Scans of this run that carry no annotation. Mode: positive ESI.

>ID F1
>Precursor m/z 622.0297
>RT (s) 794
622.029 <100.0>
620.499 <10.5>
620.407 <5.9>
619.399 <7.3>
540.006 <9.4>
506.398 <4.7>
498.848 <4.7>
415.978 <5.3>
393.978 <5.4>
338.338 <6.0>
279.153 <4.6>
272.191 <5.1>
271.930 <4.8>
269.943 <4.2>
245.938 <5.5>
237.223 <4.9>
226.979 <3.8>
191.960 <6.3>
189.003 <5.1>
187.004 <4.1>
184.081 <8.9>
163.115 <4.1>
140.080 <4.4>
121.099 <6.4>
104.105 <7.2>
99.039 <4.3>
98.066 <4.2>
84.082 <4.7>
END

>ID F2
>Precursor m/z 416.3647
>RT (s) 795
416.366 <100.0>
205.124 <2.3>
192.112 <1.9>
191.106 <17.6>
177.093 <4.0>
165.092 <2.1>
164.083 <3.8>
152.081 <16.5>
151.075 <79.0>
150.068 <22.3>
149.096 <1.8>
135.080 <3.1>
124.087 <1.8>
123.079 <5.9>
122.072 <2.7>
97.102 <1.8>
END

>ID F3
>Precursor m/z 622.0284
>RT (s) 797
622.035 <100.0>
620.509 <9.2>
620.420 <6.7>
619.400 <11.8>
619.323 <5.1>
602.590 <6.5>
602.043 <6.8>
558.012 <9.9>
540.009 <24.3>
477.988 <14.9>
475.987 <7.2>
393.969 <10.0>
351.952 <6.1>
342.295 <5.8>
309.956 <11.4>
274.928 <10.2>
270.989 <5.0>
254.929 <6.7>
248.913 <5.0>
247.929 <6.3>
241.051 <4.9>
229.924 <6.1>
184.966 <7.8>
184.069 <7.3>
181.126 <5.1>
124.996 <5.1>
113.129 <4.9>
104.106 <15.4>
END

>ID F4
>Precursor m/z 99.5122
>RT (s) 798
98.006 <18.1>
97.921 <4.2>
97.010 <100.0>
89.055 <7.7>
89.002 <26.0>
88.005 <62.4>
79.996 <11.0>
END

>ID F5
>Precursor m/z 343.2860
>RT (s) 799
341.375 <7.5>
341.266 <4.7>
341.156 <15.6>
341.108 <6.1>
304.912 <5.4>
284.309 <5.4>
283.208 <5.2>
269.094 <5.2>
265.276 <16.5>
265.250 <4.7>
264.268 <52.7>
260.909 <7.9>
259.099 <8.0>
256.270 <8.3>
236.238 <9.8>
225.104 <5.7>
212.099 <8.2>
207.095 <5.2>
197.116 <6.2>
189.004 <5.6>
185.072 <4.6>
184.073 <100.0>
182.055 <6.4>
149.098 <5.1>
128.060 <5.2>
124.998 <7.5>
86.099 <9.2>
82.065 <6.2>
END

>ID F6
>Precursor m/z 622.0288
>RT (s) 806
622.033 <100.0>
620.518 <6.8>
619.471 <3.1>
619.398 <4.9>
618.532 <2.6>
558.013 <2.6>
540.002 <15.5>
478.009 <3.0>
455.978 <2.9>
417.179 <2.4>
415.973 <2.9>
413.990 <4.8>
411.977 <4.0>
393.976 <5.6>
354.945 <2.7>
287.948 <4.0>
267.932 <2.4>
254.921 <3.5>
251.120 <2.8>
230.927 <3.4>
229.922 <3.8>
225.997 <2.8>
184.072 <3.2>
181.094 <2.7>
164.962 <2.4>
127.155 <3.6>
124.999 <3.8>
119.083 <3.5>
END

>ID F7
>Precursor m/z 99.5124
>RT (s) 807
98.005 <3.9>
97.009 <100.0>
93.000 <3.2>
89.004 <8.7>
88.004 <35.2>
80.963 <2.4>
79.996 <4.1>
78.999 <5.9>
76.930 <2.8>
END

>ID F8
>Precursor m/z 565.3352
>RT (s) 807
565.337 <100.0>
563.487 <2.9>
562.532 <2.5>
562.397 <2.5>
419.271 <2.5>
381.247 <3.0>
353.304 <2.7>
331.268 <2.5>
327.337 <2.5>
311.324 <3.1>
310.305 <14.9>
309.329 <3.3>
298.229 <3.4>
283.278 <4.7>
282.278 <7.5>
276.177 <2.7>
262.259 <2.7>
199.181 <3.0>
184.068 <3.9>
182.959 <2.7>
177.162 <3.4>
162.975 <2.6>
161.096 <2.6>
145.100 <3.1>
139.031 <2.9>
137.097 <2.7>
115.961 <2.5>
104.108 <3.0>
END

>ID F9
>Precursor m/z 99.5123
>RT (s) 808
98.007 <20.0>
97.009 <100.0>
89.003 <7.6>
88.004 <77.6>
84.947 <5.7>
79.992 <5.7>
78.999 <39.7>
END

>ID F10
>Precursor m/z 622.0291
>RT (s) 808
622.025 <100.0>
620.506 <15.9>
620.401 <13.6>
619.409 <8.6>
545.458 <5.4>
540.004 <18.2>
537.256 <5.8>
530.067 <5.4>
477.993 <5.8>
476.000 <10.3>
456.003 <5.6>
419.263 <5.9>
413.983 <5.1>
398.372 <5.1>
342.298 <5.4>
329.951 <6.9>
309.978 <5.3>
306.278 <9.9>
269.943 <5.3>
267.117 <5.5>
254.916 <7.4>
225.940 <7.7>
206.969 <7.3>
185.954 <7.8>
153.130 <5.1>
113.969 <6.8>
106.046 <5.4>
89.058 <6.2>
END

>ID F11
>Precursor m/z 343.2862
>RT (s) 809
343.287 <11.9>
341.272 <6.8>
341.245 <4.0>
325.192 <3.2>
304.168 <3.7>
284.293 <4.5>
266.287 <3.2>
265.273 <14.2>
264.268 <77.0>
262.891 <4.7>
261.894 <3.3>
256.271 <4.4>
250.253 <3.5>
236.238 <7.6>
186.070 <3.6>
185.077 <8.5>
184.072 <100.0>
173.924 <3.9>
169.049 <3.5>
164.118 <3.1>
135.116 <3.5>
125.001 <7.9>
112.891 <4.5>
109.104 <8.0>
86.096 <7.1>
82.069 <5.3>
81.069 <6.4>
77.007 <3.5>
END

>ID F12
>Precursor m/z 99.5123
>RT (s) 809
98.010 <9.8>
98.000 <8.8>
97.010 <100.0>
91.009 <6.0>
88.117 <3.4>
88.089 <7.0>
88.004 <91.5>
87.987 <20.2>
87.874 <9.3>
79.997 <11.9>
78.999 <27.5>
END

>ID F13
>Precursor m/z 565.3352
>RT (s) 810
565.337 <100.0>
563.438 <3.1>
563.306 <2.9>
562.486 <6.0>
514.471 <2.4>
489.325 <2.3>
477.225 <2.8>
471.235 <2.3>
433.244 <2.8>
368.301 <2.2>
327.336 <5.8>
311.314 <3.5>
310.309 <28.3>
309.329 <10.7>
308.190 <2.9>
299.307 <2.4>
284.219 <2.8>
283.282 <3.3>
282.278 <28.5>
251.292 <2.2>
251.121 <3.3>
243.022 <2.4>
187.048 <2.1>
184.074 <2.2>
135.112 <2.1>
130.085 <2.2>
125.023 <2.5>
123.040 <2.1>
END

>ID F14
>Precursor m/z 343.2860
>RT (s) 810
343.285 <5.9>
341.267 <2.6>
341.156 <3.4>
324.089 <2.4>
315.251 <2.4>
281.903 <2.7>
265.272 <4.4>
264.270 <63.2>
256.263 <5.3>
241.170 <2.2>
238.243 <2.7>
236.235 <13.7>
232.072 <2.7>
207.135 <2.9>
185.077 <5.1>
184.074 <100.0>
181.164 <3.4>
175.041 <2.7>
175.000 <2.5>
161.024 <2.7>
124.998 <5.3>
119.083 <2.3>
97.096 <2.5>
95.087 <2.5>
86.097 <2.7>
85.102 <2.5>
83.083 <2.3>
81.067 <2.1>
END

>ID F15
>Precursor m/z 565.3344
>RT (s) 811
565.334 <100.0>
563.392 <3.4>
547.549 <2.5>
493.247 <3.9>
489.396 <2.1>
328.355 <2.0>
327.347 <2.3>
327.272 <2.1>
315.137 <2.9>
311.320 <8.2>
310.309 <20.5>
309.327 <7.7>
301.303 <2.1>
300.312 <2.8>
300.296 <2.5>
299.304 <3.8>
296.935 <2.1>
284.290 <2.5>
283.285 <6.8>
282.279 <40.2>
281.296 <8.6>
240.166 <2.0>
211.147 <2.0>
195.097 <2.2>
191.103 <2.2>
124.088 <2.2>
123.079 <2.1>
109.099 <3.4>
END

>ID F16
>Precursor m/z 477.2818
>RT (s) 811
477.280 <100.0>
461.416 <3.6>
432.133 <3.9>
431.272 <4.0>
417.228 <3.6>
391.174 <4.1>
381.182 <5.4>
359.700 <4.6>
358.692 <3.7>
336.973 <4.0>
333.166 <4.2>
288.148 <4.1>
265.141 <4.6>
262.158 <5.6>
251.027 <4.3>
232.133 <5.6>
227.086 <3.6>
215.124 <3.6>
207.136 <4.1>
195.100 <3.7>
191.826 <3.6>
179.074 <8.2>
167.109 <3.7>
140.043 <4.9>
127.115 <5.4>
125.000 <3.6>
97.027 <3.6>
83.047 <4.0>
END

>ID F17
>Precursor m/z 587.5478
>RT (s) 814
587.546 <100.0>
585.891 <1.9>
585.485 <3.6>
549.234 <1.5>
517.710 <1.5>
429.398 <1.4>
413.174 <1.4>
389.260 <1.5>
351.287 <1.7>
307.272 <1.3>
300.148 <1.5>
290.243 <1.9>
277.232 <1.7>
255.111 <1.6>
253.134 <1.7>
248.101 <1.4>
241.127 <1.4>
237.106 <2.3>
232.987 <1.3>
221.126 <1.6>
183.064 <1.5>
182.016 <1.3>
177.166 <1.3>
176.071 <1.8>
166.086 <1.7>
122.065 <2.1>
101.098 <1.8>
99.043 <1.4>
END

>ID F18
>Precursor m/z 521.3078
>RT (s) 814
521.309 <100.0>
519.357 <3.2>
518.296 <3.4>
489.414 <3.4>
462.228 <3.2>
459.261 <3.5>
401.789 <3.5>
399.231 <3.2>
398.299 <3.5>
385.966 <3.2>
299.056 <3.9>
296.133 <5.2>
265.295 <4.4>
223.093 <3.3>
223.067 <7.3>
221.114 <3.3>
219.211 <3.2>
199.057 <4.0>
185.075 <3.7>
184.071 <13.7>
125.132 <3.7>
124.083 <3.6>
123.041 <4.1>
116.086 <4.2>
104.105 <3.7>
97.060 <3.6>
95.088 <3.2>
83.084 <3.6>
END

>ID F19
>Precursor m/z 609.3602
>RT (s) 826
609.361 <100.0>
607.608 <2.5>
607.383 <4.2>
606.614 <4.8>
566.567 <1.9>
565.571 <13.4>
547.299 <1.7>
541.323 <2.0>
531.516 <1.7>
479.264 <3.2>
359.167 <2.3>
339.993 <1.7>
327.334 <3.9>
315.980 <2.0>
310.315 <12.3>
309.332 <2.0>
299.300 <2.7>
282.274 <9.6>
267.288 <2.2>
266.287 <3.5>
264.269 <2.5>
248.180 <2.5>
246.111 <1.8>
199.057 <2.6>
177.086 <1.6>
139.032 <1.6>
97.068 <2.7>
81.033 <1.8>
END

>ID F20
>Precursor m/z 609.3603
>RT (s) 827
609.360 <100.0>
607.615 <4.9>
607.435 <3.9>
607.295 <2.8>
606.612 <4.4>
606.526 <3.1>
606.425 <4.8>
589.551 <2.6>
566.567 <8.1>
565.565 <6.8>
537.256 <3.1>
375.159 <2.5>
324.283 <4.8>
319.220 <2.9>
312.332 <2.3>
310.305 <8.0>
306.276 <2.3>
293.142 <2.2>
284.295 <2.3>
283.282 <2.4>
282.277 <13.3>
266.283 <6.6>
237.108 <2.4>
182.086 <2.3>
181.086 <3.2>
147.114 <2.5>
130.096 <2.2>
98.065 <2.3>
END

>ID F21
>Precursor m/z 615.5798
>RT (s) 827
615.582 <100.0>
613.448 <3.8>
613.307 <3.8>
607.905 <2.6>
605.707 <2.8>
573.505 <2.9>
531.292 <2.4>
474.319 <3.9>
355.066 <2.9>
331.265 <2.7>
313.028 <2.6>
312.320 <4.5>
311.142 <2.9>
295.117 <2.4>
283.274 <2.9>
282.298 <2.5>
275.160 <2.5>
237.105 <3.3>
212.134 <3.3>
184.073 <5.2>
181.120 <2.5>
179.109 <3.4>
167.025 <2.6>
161.058 <3.3>
137.060 <3.1>
123.043 <2.6>
85.027 <3.4>
81.069 <2.6>
END

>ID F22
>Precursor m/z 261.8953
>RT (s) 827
261.895 <80.7>
256.892 <85.5>
251.914 <33.9>
243.897 <43.5>
239.997 <53.2>
233.900 <98.4>
230.874 <37.1>
227.911 <42.0>
225.074 <71.0>
220.872 <100.0>
215.881 <51.6>
210.877 <74.2>
206.991 <61.3>
205.001 <51.6>
192.875 <45.2>
184.059 <37.1>
162.984 <32.3>
115.964 <32.3>
109.099 <42.0>
99.083 <46.8>
97.099 <74.2>
END

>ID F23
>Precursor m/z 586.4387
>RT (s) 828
586.442 <100.0>
583.480 <6.4>
583.382 <3.7>
583.282 <4.6>
532.392 <3.4>
531.384 <8.4>
531.322 <3.3>
530.374 <31.5>
475.317 <15.3>
474.314 <47.5>
419.253 <6.1>
418.250 <37.1>
364.192 <3.6>
363.200 <4.9>
362.188 <21.4>
308.289 <4.7>
307.128 <4.9>
306.122 <17.2>
299.137 <4.1>
282.164 <3.2>
269.133 <3.6>
251.067 <3.5>
250.063 <13.9>
236.132 <3.6>
230.094 <5.2>
226.097 <4.1>
123.042 <4.6>
107.089 <3.6>
END

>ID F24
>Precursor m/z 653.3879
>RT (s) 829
653.386 <100.0>
651.349 <2.3>
651.316 <3.3>
650.424 <2.2>
649.247 <2.6>
610.428 <5.1>
609.425 <17.8>
608.424 <7.9>
586.432 <4.2>
460.254 <2.4>
325.271 <2.2>
306.123 <2.8>
283.278 <2.9>
265.273 <5.2>
264.268 <6.3>
252.266 <2.3>
251.119 <2.1>
249.112 <2.3>
227.090 <6.0>
209.112 <2.0>
197.120 <2.1>
197.081 <3.6>
197.029 <2.8>
179.177 <2.3>
173.158 <2.1>
139.038 <2.1>
115.075 <3.0>
99.078 <2.1>
END

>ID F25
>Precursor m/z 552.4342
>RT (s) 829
552.435 <100.0>
550.629 <80.8>
530.041 <19.2>
527.985 <25.5>
508.394 <16.2>
461.375 <40.1>
460.375 <49.7>
450.216 <16.6>
383.077 <18.5>
298.346 <23.2>
244.176 <15.9>
243.213 <16.6>
241.194 <17.2>
239.086 <18.9>
235.146 <15.6>
214.893 <16.9>
209.128 <16.2>
199.151 <20.9>
197.135 <27.1>
193.092 <22.9>
173.128 <22.5>
171.118 <21.9>
161.137 <27.5>
135.970 <16.9>
123.042 <22.9>
111.082 <15.9>
109.099 <18.9>
102.134 <18.9>
END

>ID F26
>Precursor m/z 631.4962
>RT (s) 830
631.500 <22.9>
629.570 <26.3>
629.524 <16.5>
629.452 <26.9>
629.350 <28.3>
616.047 <14.8>
587.447 <47.5>
586.432 <100.0>
530.368 <20.2>
475.308 <24.2>
474.313 <55.6>
459.290 <14.1>
419.249 <29.6>
418.249 <60.3>
363.202 <15.5>
362.189 <30.3>
307.128 <18.5>
306.130 <16.2>
282.157 <15.8>
268.980 <15.5>
268.302 <23.6>
266.288 <20.9>
234.979 <14.8>
196.194 <15.5>
195.068 <14.5>
184.077 <22.6>
178.997 <15.5>
153.094 <18.2>
END

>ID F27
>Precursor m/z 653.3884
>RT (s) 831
653.386 <100.0>
650.440 <1.7>
633.628 <2.5>
632.644 <2.0>
611.000 <2.4>
609.428 <10.4>
608.433 <2.7>
586.438 <3.3>
582.302 <1.7>
566.576 <1.6>
531.132 <1.8>
454.275 <2.0>
419.186 <2.0>
403.187 <1.5>
288.150 <1.5>
272.121 <1.5>
271.145 <1.6>
264.275 <6.9>
254.146 <1.6>
243.077 <2.7>
225.120 <1.8>
224.059 <1.8>
217.082 <1.6>
199.055 <1.6>
184.064 <2.7>
155.032 <3.1>
129.149 <1.9>
115.075 <2.2>
END

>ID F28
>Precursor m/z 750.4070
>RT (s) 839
748.506 <5.4>
747.614 <4.4>
746.611 <4.9>
712.385 <14.6>
711.386 <45.1>
710.385 <34.1>
709.381 <89.9>
695.355 <6.2>
694.347 <9.8>
693.353 <18.9>
653.319 <3.6>
610.540 <3.8>
609.527 <11.1>
608.506 <3.1>
547.476 <3.1>
487.182 <5.0>
473.153 <3.5>
401.191 <3.8>
387.210 <3.1>
385.273 <21.1>
364.263 <9.3>
192.124 <3.2>
185.076 <3.6>
184.074 <100.0>
146.984 <9.4>
125.000 <10.0>
104.107 <3.4>
95.085 <3.3>
END

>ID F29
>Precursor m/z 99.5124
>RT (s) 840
98.009 <18.4>
97.009 <100.0>
93.001 <13.5>
89.002 <23.3>
88.004 <74.6>
79.997 <15.9>
78.998 <12.5>
END

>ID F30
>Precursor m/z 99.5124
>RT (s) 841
97.010 <100.0>
89.004 <99.0>
88.005 <92.7>
79.999 <23.3>
END

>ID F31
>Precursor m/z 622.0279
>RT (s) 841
622.028 <100.0>
620.425 <6.1>
619.439 <10.6>
619.398 <6.7>
604.626 <7.0>
559.290 <4.5>
558.012 <11.8>
493.996 <5.3>
477.993 <6.5>
409.064 <4.5>
393.146 <5.5>
371.973 <8.3>
354.372 <4.6>
350.952 <5.3>
341.284 <4.3>
323.259 <5.1>
321.159 <5.7>
290.928 <8.5>
287.943 <5.0>
274.934 <4.7>
248.926 <4.5>
228.911 <4.3>
217.995 <4.7>
210.919 <7.4>
191.961 <4.6>
184.103 <5.3>
125.992 <8.9>
124.996 <5.5>
END

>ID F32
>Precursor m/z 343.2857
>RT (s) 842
341.148 <7.1>
327.151 <4.9>
320.909 <5.2>
279.911 <5.6>
276.131 <7.1>
274.029 <4.9>
267.066 <5.3>
265.270 <23.6>
264.269 <63.7>
264.240 <5.3>
257.265 <6.7>
250.254 <5.5>
241.106 <5.6>
239.258 <4.3>
237.223 <5.3>
236.240 <6.7>
234.891 <6.7>
233.899 <5.6>
213.108 <6.2>
211.096 <4.6>
203.874 <5.9>
196.124 <7.8>
184.073 <100.0>
167.109 <4.9>
125.002 <4.6>
111.045 <4.9>
104.092 <6.5>
86.095 <5.9>
END

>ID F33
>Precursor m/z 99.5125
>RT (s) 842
98.001 <8.7>
97.010 <100.0>
92.947 <5.1>
89.003 <9.2>
88.005 <22.6>
83.996 <4.5>
80.939 <8.7>
78.999 <7.5>
END

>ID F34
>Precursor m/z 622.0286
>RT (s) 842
622.028 <100.0>
620.524 <10.3>
620.410 <7.3>
619.403 <15.8>
619.314 <6.4>
540.005 <9.0>
470.365 <5.7>
417.216 <6.9>
415.946 <5.7>
402.285 <7.0>
385.097 <6.4>
337.167 <6.4>
337.124 <6.7>
319.169 <5.5>
291.931 <10.3>
282.315 <5.8>
245.934 <8.1>
236.243 <6.1>
227.924 <12.4>
219.175 <6.6>
209.079 <5.8>
208.959 <5.7>
189.931 <6.0>
149.098 <7.0>
137.057 <8.3>
131.001 <6.7>
95.089 <6.3>
79.007 <7.3>
END

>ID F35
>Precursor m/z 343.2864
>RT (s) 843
343.287 <4.3>
341.266 <4.0>
341.155 <4.6>
301.249 <4.3>
299.096 <4.5>
274.282 <4.3>
265.269 <9.1>
264.272 <48.1>
256.255 <4.0>
255.122 <5.5>
239.237 <6.0>
239.133 <3.9>
237.157 <4.5>
236.235 <10.7>
235.138 <5.5>
231.931 <4.0>
211.104 <4.5>
209.076 <4.2>
185.071 <5.3>
184.073 <100.0>
167.071 <4.0>
167.039 <4.6>
125.001 <8.2>
123.041 <4.6>
107.036 <4.2>
97.068 <5.0>
93.072 <4.3>
86.094 <4.4>
END

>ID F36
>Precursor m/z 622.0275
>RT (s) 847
622.030 <100.0>
620.512 <10.3>
620.401 <6.7>
619.398 <9.8>
541.044 <5.6>
540.006 <5.7>
476.014 <5.2>
452.211 <5.7>
413.965 <7.9>
396.376 <5.2>
375.962 <5.3>
331.957 <5.2>
314.166 <5.2>
311.949 <5.5>
292.915 <5.1>
289.947 <8.8>
269.967 <5.0>
268.259 <5.1>
263.238 <6.4>
249.930 <6.7>
247.975 <7.0>
230.021 <5.5>
207.096 <5.7>
186.126 <5.3>
149.138 <5.2>
137.099 <5.7>
123.080 <4.8>
118.161 <6.7>
END

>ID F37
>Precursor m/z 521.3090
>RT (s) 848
521.308 <100.0>
519.360 <3.8>
519.305 <6.0>
519.247 <5.9>
518.316 <2.4>
501.460 <2.3>
498.210 <3.3>
495.837 <2.3>
486.849 <2.9>
461.294 <2.4>
459.433 <2.4>
409.194 <2.9>
391.353 <2.7>
381.338 <2.3>
330.210 <2.5>
319.228 <2.5>
309.166 <2.4>
299.065 <5.4>
293.151 <2.7>
281.050 <4.4>
279.193 <2.4>
231.871 <2.7>
205.079 <3.0>
193.054 <2.4>
184.075 <7.6>
183.027 <2.3>
150.100 <2.4>
81.069 <2.9>
END

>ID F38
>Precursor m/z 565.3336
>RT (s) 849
565.335 <100.0>
563.329 <3.1>
563.286 <3.4>
530.502 <2.1>
493.255 <2.1>
453.221 <2.2>
397.196 <1.9>
359.164 <1.9>
328.344 <3.0>
327.337 <3.1>
316.154 <2.4>
311.315 <6.8>
310.311 <11.1>
309.329 <4.9>
307.234 <2.4>
299.302 <5.0>
283.280 <3.5>
282.307 <2.5>
282.276 <12.8>
281.291 <3.3>
271.155 <2.0>
243.087 <2.7>
195.101 <2.4>
181.123 <2.2>
179.103 <3.1>
170.057 <2.4>
123.118 <1.8>
97.062 <1.9>
END

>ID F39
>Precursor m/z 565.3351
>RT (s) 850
565.332 <100.0>
563.351 <2.9>
563.301 <2.6>
517.139 <1.9>
451.270 <2.1>
329.988 <1.8>
327.339 <4.0>
315.139 <2.0>
311.311 <4.4>
310.309 <18.9>
309.327 <3.9>
305.175 <2.1>
293.183 <4.4>
283.287 <5.6>
282.287 <10.7>
272.121 <1.8>
255.122 <2.2>
243.069 <2.7>
237.144 <2.4>
227.092 <1.8>
195.096 <1.9>
183.064 <3.2>
170.056 <2.4>
147.043 <1.8>
123.043 <1.8>
115.962 <1.9>
101.075 <1.8>
95.085 <1.9>
END

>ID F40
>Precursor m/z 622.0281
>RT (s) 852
622.030 <100.0>
620.398 <7.0>
619.389 <17.3>
618.550 <6.4>
602.595 <11.2>
540.014 <12.9>
477.992 <9.7>
475.995 <18.0>
406.311 <6.4>
394.267 <8.4>
328.185 <6.7>
321.210 <7.6>
294.129 <7.9>
267.935 <16.8>
266.997 <6.7>
266.962 <6.5>
249.112 <7.6>
248.766 <6.5>
243.154 <6.5>
213.091 <7.7>
212.914 <8.2>
206.860 <7.4>
197.085 <8.4>
185.141 <9.1>
184.072 <8.2>
166.095 <6.2>
157.019 <7.0>
99.041 <7.0>
END

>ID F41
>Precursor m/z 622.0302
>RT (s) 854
622.030 <100.0>
620.511 <4.7>
620.399 <14.2>
620.318 <5.2>
619.842 <4.7>
619.404 <10.4>
604.601 <6.6>
558.021 <5.3>
540.015 <11.5>
508.366 <4.7>
474.383 <5.1>
393.970 <4.8>
301.214 <5.7>
290.926 <4.7>
282.279 <5.1>
274.937 <6.6>
265.105 <5.1>
263.090 <5.2>
262.255 <10.4>
250.317 <5.8>
248.920 <7.5>
245.940 <5.1>
227.925 <15.6>
187.099 <4.7>
164.968 <5.6>
123.081 <7.2>
94.899 <6.2>
86.097 <4.9>
END

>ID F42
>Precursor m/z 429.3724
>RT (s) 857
429.375 <100.0>
427.309 <28.5>
427.228 <25.0>
427.177 <9.8>
426.728 <9.2>
411.364 <11.6>
410.188 <8.1>
406.735 <8.1>
295.069 <8.5>
215.185 <7.4>
215.140 <10.3>
205.121 <15.5>
191.111 <8.1>
189.089 <7.2>
181.083 <9.9>
177.090 <9.4>
166.097 <12.3>
165.092 <47.9>
163.118 <8.7>
161.095 <7.7>
153.098 <7.4>
151.145 <7.4>
137.093 <10.3>
118.089 <7.0>
97.068 <10.3>
86.097 <7.0>
86.061 <6.8>
83.086 <7.9>
END

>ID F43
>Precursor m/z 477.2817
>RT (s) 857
477.282 <100.0>
475.341 <4.2>
475.313 <3.3>
457.314 <3.4>
387.124 <3.2>
351.137 <2.8>
351.026 <3.4>
347.254 <2.9>
343.188 <3.2>
337.276 <2.7>
313.151 <3.1>
308.293 <3.8>
308.159 <2.9>
305.379 <3.7>
305.215 <3.9>
293.040 <3.3>
275.204 <4.7>
247.851 <2.8>
228.099 <2.8>
219.056 <4.7>
181.081 <3.3>
167.102 <3.0>
165.125 <3.0>
151.072 <3.7>
140.899 <4.8>
138.065 <5.5>
97.064 <3.5>
83.021 <3.1>
END

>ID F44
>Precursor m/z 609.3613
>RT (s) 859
609.359 <100.0>
606.618 <3.5>
606.345 <2.1>
606.307 <2.3>
588.591 <1.9>
577.493 <1.8>
563.345 <2.6>
504.385 <2.3>
444.238 <1.8>
427.201 <2.1>
423.285 <2.3>
385.154 <2.4>
366.190 <2.0>
361.031 <1.8>
328.141 <2.0>
327.002 <3.1>
322.175 <1.8>
287.105 <2.5>
284.292 <2.1>
269.142 <2.8>
249.179 <1.8>
249.107 <2.2>
228.098 <2.4>
204.075 <2.6>
169.046 <4.6>
160.983 <1.7>
149.124 <2.1>
125.060 <1.7>
END

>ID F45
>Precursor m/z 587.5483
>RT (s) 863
587.548 <100.0>
585.830 <10.7>
585.727 <14.8>
585.441 <17.4>
585.286 <14.6>
584.505 <13.3>
584.317 <9.4>
584.265 <9.4>
567.006 <9.4>
555.387 <9.4>
440.161 <8.6>
389.952 <8.9>
383.201 <8.6>
310.309 <9.9>
272.177 <9.6>
271.119 <8.6>
269.202 <12.5>
254.040 <10.2>
253.104 <10.2>
227.124 <10.4>
221.117 <10.9>
185.012 <10.2>
184.924 <8.3>
177.128 <10.2>
137.057 <11.5>
129.072 <8.3>
124.086 <9.1>
123.116 <8.6>
END

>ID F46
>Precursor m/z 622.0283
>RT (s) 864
622.028 <100.0>
620.412 <14.0>
619.446 <13.0>
619.396 <18.5>
606.603 <9.3>
604.603 <38.3>
540.011 <11.0>
477.990 <16.0>
394.226 <9.7>
351.955 <10.5>
345.150 <9.3>
331.958 <9.7>
321.160 <10.7>
282.279 <17.2>
280.263 <12.0>
272.916 <10.0>
264.265 <54.7>
254.106 <10.0>
252.932 <10.7>
247.925 <12.0>
243.942 <9.7>
242.930 <11.5>
236.253 <14.7>
227.924 <12.7>
123.043 <23.0>
110.094 <9.0>
82.064 <10.5>
81.070 <10.5>
END

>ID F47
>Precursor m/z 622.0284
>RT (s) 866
622.027 <100.0>
620.485 <19.0>
620.401 <13.7>
619.600 <10.0>
619.404 <10.6>
618.552 <13.5>
618.110 <12.4>
605.607 <14.8>
604.605 <15.6>
540.003 <23.7>
455.984 <14.8>
439.157 <11.1>
436.239 <10.8>
413.977 <12.1>
407.201 <10.0>
350.943 <9.5>
282.271 <10.0>
269.933 <11.6>
265.261 <10.3>
236.231 <21.4>
227.922 <15.3>
227.088 <10.3>
225.109 <9.2>
139.074 <10.0>
129.096 <11.9>
125.997 <10.3>
104.107 <9.8>
97.065 <9.2>
END

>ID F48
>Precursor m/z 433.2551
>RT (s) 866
433.257 <100.0>
431.384 <14.6>
398.281 <10.3>
396.076 <6.5>
363.149 <6.5>
345.266 <6.7>
329.685 <7.8>
327.145 <7.3>
310.301 <6.3>
259.086 <6.7>
251.080 <6.5>
245.050 <7.3>
242.056 <6.5>
216.153 <6.3>
213.004 <9.1>
205.058 <6.5>
197.114 <6.9>
189.007 <6.3>
177.989 <7.1>
173.132 <7.1>
172.912 <6.3>
166.063 <7.3>
159.067 <6.5>
153.993 <10.4>
142.987 <6.3>
132.996 <6.7>
115.074 <6.7>
95.085 <6.7>
END

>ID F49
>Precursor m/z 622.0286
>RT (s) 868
622.029 <100.0>
619.559 <6.0>
619.441 <10.2>
619.398 <9.1>
619.295 <6.7>
618.551 <7.6>
604.614 <9.3>
602.015 <7.2>
535.315 <6.2>
477.987 <6.2>
435.215 <6.3>
352.019 <7.6>
349.196 <6.8>
345.202 <7.0>
277.176 <7.8>
274.928 <8.1>
269.909 <5.9>
264.267 <28.3>
255.837 <6.0>
245.227 <7.3>
243.075 <8.0>
232.207 <6.8>
215.151 <6.3>
137.134 <8.6>
125.096 <5.9>
123.083 <5.7>
103.074 <5.5>
95.088 <5.9>
END

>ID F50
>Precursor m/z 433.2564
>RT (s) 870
433.258 <100.0>
431.283 <17.0>
410.715 <7.3>
392.728 <8.9>
392.296 <7.5>
381.247 <7.5>
361.179 <7.5>
249.050 <6.3>
223.108 <8.3>
222.119 <9.1>
205.119 <7.3>
205.082 <7.7>
199.062 <7.1>
184.077 <18.5>
183.029 <6.5>
182.993 <8.3>
165.088 <6.5>
149.092 <6.7>
145.102 <6.3>
138.138 <8.7>
124.999 <9.1>
115.076 <6.7>
114.065 <6.5>
101.069 <6.7>
99.080 <9.3>
86.094 <7.5>
80.975 <9.5>
80.948 <7.7>
END

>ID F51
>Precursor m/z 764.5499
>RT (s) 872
764.555 <4.5>
762.539 <2.3>
761.579 <2.7>
760.583 <3.9>
625.514 <5.7>
186.079 <2.3>
185.075 <4.2>
184.073 <100.0>
146.981 <4.6>
124.999 <7.8>
86.097 <2.2>
END

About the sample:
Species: Homo sapiens
MS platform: maXis 4G
Preparation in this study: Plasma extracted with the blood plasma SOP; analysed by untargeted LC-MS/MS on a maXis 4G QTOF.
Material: blood plasma
Clinical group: healthy
Study: Nobel twin study blood plasma
Accession: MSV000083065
